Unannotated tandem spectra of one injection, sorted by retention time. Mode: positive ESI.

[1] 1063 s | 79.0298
63.998/1.000, 62.019/0.082, 61.011/0.339

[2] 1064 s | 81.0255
65.994/1.000, 64.014/0.083, 63.007/0.364

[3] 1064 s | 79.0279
63.998/1.000, 62.019/0.085, 61.011/0.338

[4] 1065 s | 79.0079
63.998/1.000, 62.019/0.087, 61.011/0.341

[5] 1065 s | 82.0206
82.021/1.000, 80.058/0.015, 66.997/0.272, 65.994/0.323, 65.018/0.048, 64.010/0.206

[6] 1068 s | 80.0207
80.025/1.000, 80.022/0.369, 65.001/0.300, 64.997/0.235, 63.998/0.347, 63.022/0.050, 63.018/0.018, 62.014/0.215, 62.010/0.083

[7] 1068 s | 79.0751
63.998/1.000, 62.019/0.084, 61.011/0.337

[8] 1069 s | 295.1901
295.188/1.000, 277.159/0.062, 277.124/0.084, 239.128/0.078, 221.117/0.342, 203.107/0.083, 193.123/0.141, 175.112/0.120, 139.112/0.104, 101.023/0.140, 95.086/0.063, 85.029/0.312, 83.086/0.061, 57.070/0.125

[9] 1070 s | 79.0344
63.998/1.000, 62.019/0.082, 61.011/0.342

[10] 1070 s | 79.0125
63.998/1.000, 62.019/0.083, 61.011/0.339

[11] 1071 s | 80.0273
80.025/1.000, 65.001/0.289, 64.997/0.231, 63.998/0.346, 63.022/0.046, 63.018/0.018, 62.014/0.212, 62.010/0.079

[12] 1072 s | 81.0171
81.017/1.000, 65.994/0.598, 64.014/0.051, 63.007/0.215

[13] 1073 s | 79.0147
63.998/1.000, 62.019/0.087, 61.011/0.349

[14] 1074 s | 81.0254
65.994/1.000, 64.014/0.083, 63.007/0.368

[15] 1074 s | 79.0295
63.998/1.000, 62.019/0.084, 61.011/0.343

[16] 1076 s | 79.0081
63.998/1.000, 62.019/0.082, 61.011/0.346

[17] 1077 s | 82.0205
82.021/1.000, 80.058/0.014, 66.997/0.253, 65.994/0.321, 65.018/0.048, 64.010/0.208

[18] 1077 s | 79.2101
63.998/1.000, 62.019/0.085, 61.011/0.342

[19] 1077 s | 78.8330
63.998/1.000, 62.019/0.082, 61.011/0.345

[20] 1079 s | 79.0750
63.998/1.000, 62.019/0.083, 61.011/0.354

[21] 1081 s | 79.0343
63.998/1.000, 62.019/0.086, 61.011/0.346

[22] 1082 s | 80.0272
80.025/1.000, 65.001/0.307, 64.997/0.233, 63.998/0.353, 63.022/0.049, 63.018/0.018, 62.014/0.220, 62.010/0.085, 53.039/0.016

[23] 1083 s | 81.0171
81.017/1.000, 65.994/0.592, 64.014/0.051, 63.007/0.213

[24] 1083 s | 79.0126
63.998/1.000, 62.019/0.085, 61.011/0.348

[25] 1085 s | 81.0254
65.994/1.000, 64.014/0.086, 63.007/0.363

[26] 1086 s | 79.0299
63.998/1.000, 62.019/0.087, 61.011/0.339

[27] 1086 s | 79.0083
63.998/1.000, 62.019/0.082, 61.011/0.344

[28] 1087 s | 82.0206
82.021/1.000, 80.058/0.020, 66.997/0.259, 65.994/0.332, 65.018/0.047, 64.010/0.196

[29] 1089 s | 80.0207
80.025/1.000, 80.022/0.379, 65.001/0.303, 64.997/0.240, 63.998/0.360, 63.022/0.050, 63.018/0.019, 62.014/0.223, 62.010/0.081, 53.039/0.015

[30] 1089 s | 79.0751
63.998/1.000, 62.019/0.086, 61.011/0.340

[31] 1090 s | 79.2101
63.998/1.000, 62.019/0.089, 61.011/0.342

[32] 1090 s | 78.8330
63.998/1.000, 62.019/0.085, 61.011/0.357

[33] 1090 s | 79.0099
63.998/1.000, 62.019/0.084, 61.011/0.335

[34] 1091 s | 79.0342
63.998/1.000, 62.019/0.084, 61.011/0.342

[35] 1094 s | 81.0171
81.017/1.000, 65.994/0.582, 64.014/0.052, 63.007/0.212

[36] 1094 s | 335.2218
335.220/0.637, 317.210/0.142, 317.174/0.088, 317.156/0.184, 289.216/0.126, 289.161/0.088, 271.206/0.111, 193.123/0.069, 147.117/0.103, 127.075/1.000, 121.101/0.077, 99.081/0.326, 95.086/0.098, 81.070/0.096

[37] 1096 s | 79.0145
63.998/1.000, 62.019/0.083, 61.011/0.336

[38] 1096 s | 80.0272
80.025/1.000, 65.001/0.294, 64.997/0.234, 63.998/0.357, 63.022/0.051, 63.018/0.017, 62.014/0.226, 62.010/0.085, 53.039/0.018

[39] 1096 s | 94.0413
94.042/1.000, 92.058/0.010, 66.047/0.182, 65.039/0.024, 53.039/0.009

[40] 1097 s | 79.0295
63.998/1.000, 62.019/0.082, 61.011/0.351

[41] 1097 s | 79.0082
63.998/1.000, 62.019/0.086, 61.011/0.347

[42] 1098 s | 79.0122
63.998/1.000, 62.019/0.083, 61.011/0.341

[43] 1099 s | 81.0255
65.994/1.000, 64.014/0.083, 63.007/0.358

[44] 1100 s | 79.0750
63.998/1.000, 62.019/0.082, 61.011/0.341

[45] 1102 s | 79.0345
63.998/1.000, 62.019/0.084, 61.011/0.348

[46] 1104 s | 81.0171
81.017/1.000, 65.994/0.589, 64.014/0.050, 63.007/0.216

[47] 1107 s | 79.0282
63.998/1.000, 62.019/0.085, 61.011/0.347

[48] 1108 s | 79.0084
63.998/1.000, 62.019/0.086, 61.011/0.349

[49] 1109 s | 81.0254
65.994/1.000, 64.014/0.085, 63.007/0.361

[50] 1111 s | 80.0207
80.025/1.000, 80.022/0.360, 65.001/0.297, 64.997/0.234, 63.998/0.348, 63.022/0.050, 63.018/0.019, 62.014/0.216, 62.010/0.083, 53.039/0.016

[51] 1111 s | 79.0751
63.998/1.000, 62.019/0.084, 61.011/0.340

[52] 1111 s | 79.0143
63.998/1.000, 62.019/0.083, 61.011/0.336

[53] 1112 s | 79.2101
63.998/1.000, 62.019/0.083, 61.011/0.336

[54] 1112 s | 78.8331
63.998/1.000, 62.019/0.080, 61.011/0.344

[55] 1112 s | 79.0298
63.998/1.000, 62.019/0.084, 61.011/0.341

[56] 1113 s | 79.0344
63.998/1.000, 62.019/0.085, 61.011/0.347

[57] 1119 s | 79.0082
63.998/1.000, 62.019/0.084, 61.011/0.348

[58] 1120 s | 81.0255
65.994/1.000, 64.014/0.083, 63.007/0.361

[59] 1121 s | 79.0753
63.998/1.000, 62.019/0.083, 61.011/0.345

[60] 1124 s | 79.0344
63.998/1.000, 62.019/0.084, 61.011/0.346

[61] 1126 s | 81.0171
81.017/1.000, 65.994/0.600, 64.014/0.050, 63.007/0.216

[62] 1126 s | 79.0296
63.998/1.000, 62.019/0.083, 61.011/0.337

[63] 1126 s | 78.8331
63.998/1.000, 62.019/0.088, 61.011/0.342

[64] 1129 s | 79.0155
63.998/1.000, 62.019/0.084, 61.011/0.344

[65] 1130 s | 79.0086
63.998/1.000, 62.019/0.087, 61.011/0.338

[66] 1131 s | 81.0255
65.994/1.000, 64.014/0.086, 63.007/0.363

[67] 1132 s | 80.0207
80.022/1.000, 65.001/0.774, 64.997/0.601, 63.998/0.932, 63.022/0.120, 63.018/0.047, 62.014/0.572, 62.010/0.221, 53.039/0.046

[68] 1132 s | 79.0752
63.998/1.000, 62.019/0.084, 61.011/0.336

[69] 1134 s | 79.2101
63.998/1.000, 62.019/0.087, 61.011/0.326

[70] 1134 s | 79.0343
63.998/1.000, 62.019/0.084, 61.011/0.346

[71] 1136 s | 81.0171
81.017/1.000, 65.994/0.604, 64.014/0.052, 63.007/0.214

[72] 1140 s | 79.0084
63.998/1.000, 62.019/0.083, 61.011/0.352

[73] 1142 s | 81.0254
65.994/1.000, 64.014/0.087, 63.007/0.367

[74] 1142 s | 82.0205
82.021/1.000, 66.997/0.252, 65.994/0.321, 65.018/0.046, 64.010/0.208

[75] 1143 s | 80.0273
80.025/1.000, 65.001/0.312, 64.997/0.241, 63.998/0.367, 63.022/0.050, 63.018/0.018, 62.014/0.230, 62.010/0.082, 53.039/0.020

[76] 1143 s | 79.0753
63.998/1.000, 62.019/0.085, 61.011/0.350

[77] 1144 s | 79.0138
63.998/1.000, 62.019/0.083, 61.011/0.339

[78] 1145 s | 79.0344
63.998/1.000, 62.019/0.085, 61.011/0.340

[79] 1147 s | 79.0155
63.998/1.000, 62.019/0.083, 61.011/0.333

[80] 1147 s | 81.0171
81.017/1.000, 65.994/0.585, 64.014/0.050, 63.007/0.211

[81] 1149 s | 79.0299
63.998/1.000, 62.019/0.082, 61.011/0.346

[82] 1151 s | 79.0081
63.998/1.000, 62.019/0.079, 61.011/0.344

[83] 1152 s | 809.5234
809.523/1.000, 791.419/0.018, 765.437/0.017, 749.409/0.171, 747.430/0.067, 737.503/0.396, 707.400/0.028, 689.388/0.087, 687.408/0.055, 647.376/0.016, 629.368/0.048, 627.388/0.024

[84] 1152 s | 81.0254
65.994/1.000, 64.014/0.081, 63.007/0.358

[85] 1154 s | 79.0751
63.998/1.000, 62.019/0.082, 61.011/0.339

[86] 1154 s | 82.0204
82.021/1.000, 80.058/0.015, 66.997/0.270, 65.994/0.336, 65.018/0.043, 64.010/0.186

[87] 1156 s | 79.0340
63.998/1.000, 62.019/0.085, 61.011/0.342

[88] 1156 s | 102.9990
95.049/0.966, 89.889/0.266, 71.049/1.000, 59.069/0.322

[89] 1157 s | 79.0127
63.998/1.000, 62.019/0.084, 61.011/0.340

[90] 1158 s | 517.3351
517.336/0.902, 445.314/1.000

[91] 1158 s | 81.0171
81.017/1.000, 65.994/0.596, 64.014/0.050, 63.007/0.215

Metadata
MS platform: Q Exactive HF
Method: LC-HRMS Q Exactive HF, positive mode
Setting: river, Luxembourg monitoring
Extract: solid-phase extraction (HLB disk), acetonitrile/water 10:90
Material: river surface water
Title: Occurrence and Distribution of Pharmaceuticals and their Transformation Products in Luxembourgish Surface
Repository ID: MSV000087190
